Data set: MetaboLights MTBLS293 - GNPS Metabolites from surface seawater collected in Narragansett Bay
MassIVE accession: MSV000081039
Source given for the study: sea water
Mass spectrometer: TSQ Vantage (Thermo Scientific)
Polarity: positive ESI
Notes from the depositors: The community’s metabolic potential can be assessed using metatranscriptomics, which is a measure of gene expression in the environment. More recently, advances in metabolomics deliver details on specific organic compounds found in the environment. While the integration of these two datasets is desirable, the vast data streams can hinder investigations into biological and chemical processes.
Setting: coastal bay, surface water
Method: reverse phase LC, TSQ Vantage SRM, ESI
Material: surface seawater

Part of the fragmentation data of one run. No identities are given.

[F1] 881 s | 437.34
(213.06 3) / (290.23 4) / (357.39 4) / (378.00 2) / (384.24 4) / (391.04 26) / (392.04 100) / (395.93 2) / (401.31 6) / (406.91 4) / (409.38 5) / (419.00 14) / (420.16 3) / (420.89 4) / (427.88 10) / (437.23 5)

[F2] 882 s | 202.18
(76.73 12) / (96.04 9) / (98.21 32) / (104.94 9) / (112.01 20) / (114.74 13) / (117.76 18) / (129.21 9) / (129.99 28) / (142.08 100) / (144.16 11) / (152.00 9) / (155.90 48) / (157.11 7) / (157.79 9) / (160.84 67) / (162.17 12) / (170.05 17) / (173.73 16) / (177.89 7) / (180.84 14) / (181.34 13) / (184.21 84) / (184.87 45) / (190.24 18) / (192.61 52) / (193.55 14) / (202.10 53)

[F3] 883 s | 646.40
(215.09 29) / (301.07 2) / (345.35 4) / (347.39 10) / (356.31 2) / (372.87 3) / (391.19 7) / (435.25 4) / (494.46 9) / (523.29 13) / (561.08 3) / (567.11 10) / (593.48 3) / (604.65 4) / (611.27 100) / (611.85 6) / (628.50 3) / (629.01 61)

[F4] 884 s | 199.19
(69.95 2) / (82.06 3) / (83.02 6) / (84.05 4) / (93.96 4) / (94.95 4) / (96.04 5) / (97.01 4) / (97.97 5) / (99.87 2) / (108.06 5) / (109.12 3) / (110.96 4) / (112.07 5) / (121.17 3) / (122.18 5) / (129.05 3) / (135.89 3) / (139.98 4) / (143.05 3) / (156.42 3) / (157.18 3) / (157.98 100) / (164.21 2) / (178.26 6) / (180.99 27) / (199.19 85)

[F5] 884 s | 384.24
(155.00 4) / (173.00 7) / (177.06 7) / (218.93 4) / (261.08 11) / (311.01 5) / (314.89 4) / (320.79 100) / (323.26 3) / (331.04 7) / (338.33 2) / (348.42 7) / (349.15 19) / (351.95 2) / (366.33 10) / (367.23 2)

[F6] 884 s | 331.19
(121.09 5) / (137.06 7) / (145.12 9) / (151.02 56) / (186.94 11) / (189.20 4) / (209.13 11) / (217.04 25) / (223.12 4) / (230.95 4) / (239.32 5) / (251.20 3) / (255.34 4) / (257.35 8) / (259.25 3) / (260.22 5) / (262.12 5) / (267.28 7) / (268.54 4) / (269.27 6) / (285.15 21) / (287.07 6) / (293.31 6) / (295.15 16) / (303.38 6) / (313.10 100) / (313.99 4) / (331.15 41)

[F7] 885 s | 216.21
(80.93 4) / (83.04 3) / (99.83 9) / (145.05 3) / (156.04 2) / (157.10 2) / (158.10 5) / (159.94 23) / (166.13 3) / (169.25 4) / (170.07 13) / (171.19 10) / (173.82 5) / (174.97 26) / (184.28 14) / (188.97 15) / (193.63 9) / (194.91 28) / (195.67 14) / (198.03 100) / (198.60 3) / (199.12 30) / (215.96 66)

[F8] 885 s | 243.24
(97.17 7) / (136.07 2) / (137.11 8) / (144.12 3) / (169.16 8) / (174.37 3) / (180.93 5) / (197.17 5) / (198.18 100) / (201.78 12) / (207.08 8) / (210.84 3) / (215.08 4) / (217.16 4) / (222.04 2) / (225.05 47) / (225.97 15) / (227.13 2) / (243.23 23)

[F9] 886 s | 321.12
(100.00 2) / (135.05 6) / (141.21 5) / (149.09 27) / (155.81 82) / (167.07 23) / (181.05 7) / (187.00 11) / (195.10 24) / (199.13 6) / (217.12 4) / (226.86 8) / (239.19 8) / (258.92 2) / (260.93 19) / (262.12 5) / (264.03 9) / (275.05 26) / (275.90 10) / (278.08 2) / (285.21 6) / (303.25 100) / (305.96 5) / (321.28 11)

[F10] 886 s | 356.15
(112.88 7) / (115.19 17) / (162.83 3) / (168.00 20) / (220.61 10) / (223.25 3) / (231.56 25) / (248.33 15) / (250.08 3) / (251.08 12) / (256.21 8) / (268.00 60) / (275.14 32) / (292.84 100) / (296.62 6) / (297.29 23) / (311.33 25) / (313.64 20) / (314.20 7) / (315.04 56) / (316.17 5) / (320.67 38) / (321.22 96) / (324.40 18) / (327.00 21) / (337.18 39) / (339.24 23) / (348.17 13)

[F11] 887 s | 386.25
(131.12 5) / (143.13 4) / (145.09 5) / (169.09 5) / (175.08 5) / (185.08 11) / (217.26 9) / (225.17 6) / (235.01 6) / (240.74 7) / (263.00 17) / (279.22 8) / (287.10 14) / (290.85 22) / (297.33 72) / (315.31 91) / (323.06 30) / (332.53 5) / (333.18 100) / (340.64 9) / (351.08 21) / (360.53 4) / (361.90 13) / (362.76 6) / (365.70 7) / (368.71 6) / (369.21 13) / (376.91 21)

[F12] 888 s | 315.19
(121.18 5) / (159.12 6) / (170.93 7) / (173.12 2) / (185.09 8) / (186.88 3) / (215.00 5) / (216.95 3) / (218.17 3) / (218.82 2) / (221.00 4) / (229.40 4) / (231.28 3) / (233.11 2) / (237.22 14) / (241.05 38) / (248.09 10) / (251.04 3) / (252.07 2) / (255.15 5) / (261.19 6) / (269.21 5) / (273.55 8) / (274.06 5) / (279.31 24) / (288.99 8) / (297.13 100) / (315.37 10)
